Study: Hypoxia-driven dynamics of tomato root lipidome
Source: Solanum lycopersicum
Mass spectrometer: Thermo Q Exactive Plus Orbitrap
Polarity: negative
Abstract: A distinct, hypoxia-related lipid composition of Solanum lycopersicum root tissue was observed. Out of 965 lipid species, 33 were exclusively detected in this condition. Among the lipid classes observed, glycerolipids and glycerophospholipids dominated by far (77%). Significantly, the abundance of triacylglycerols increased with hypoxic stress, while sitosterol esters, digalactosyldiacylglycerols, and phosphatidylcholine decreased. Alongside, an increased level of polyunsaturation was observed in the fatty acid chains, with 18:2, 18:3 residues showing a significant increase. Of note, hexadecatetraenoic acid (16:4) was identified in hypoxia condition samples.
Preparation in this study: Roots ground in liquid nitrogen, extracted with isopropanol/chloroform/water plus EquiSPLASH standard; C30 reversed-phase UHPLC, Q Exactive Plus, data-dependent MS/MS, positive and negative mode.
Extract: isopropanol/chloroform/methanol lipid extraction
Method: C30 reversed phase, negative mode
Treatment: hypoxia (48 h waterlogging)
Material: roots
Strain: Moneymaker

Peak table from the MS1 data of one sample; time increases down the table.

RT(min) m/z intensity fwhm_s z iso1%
24.14 303.8984 1.5e5 18 1 24
24.14 433.3687 1.3e5 73 1 40
24.14 101.9227 1.1e5 21 - -
24.14 160.9900 8.8e4 18 - -
24.14 128.9272 8.7e4 17 - -
24.14 335.9122 8.5e4 12 - -
24.14 101.9400 8.3e4 19 - -
24.14 338.8577 7.8e4 22 - -
24.14 198.8636 7.2e4 21 - -
24.14 299.9191 7.0e4 25 - -
24.17 222.8777 2.0e5 24 - -
24.17 134.9206 1.8e5 8 - -
24.17 219.8781 1.5e5 24 - -
24.17 148.9177 1.1e5 168 - -
24.17 158.9675 1.0e5 22 - -
24.17 128.9582 9.8e4 69 - -
24.17 335.8561 9.1e4 20 - -
24.17 176.9123 8.8e4 24 - -
24.17 218.8774 8.6e4 23 - -
24.17 144.9162 8.2e4 21 - -
24.17 135.8936 8.1e4 24 - -
24.17 158.9689 8.1e4 18 - -
24.17 119.1064 8.0e4 33 - -
24.17 242.9056 6.9e4 23 - -
24.19 112.9805 1.8e5 21 - -
24.19 334.8547 1.3e5 22 - -
24.21 113.9875 5.6e5 7 - -
24.21 112.9457 1.8e5 13 - -
24.21 115.8793 8.7e4 11 - -
24.21 158.9099 8.0e4 13 - -
24.24 221.8783 9.0e4 23 - -
24.27 113.9248 3.7e5 3 - -
24.27 112.9804 1.8e5 12 - -
24.27 112.9803 1.5e5 10 - -
24.28 158.9896 1.0e5 15 - -
24.29 696.6515 1.2e5 6 1 55
24.31 113.0220 9.5e4 6 - -
24.32 752.6773 7.6e4 5 1 53
24.33 116.9197 4.5e5 2 - -
24.35 128.9582 7.9e4 14 - -
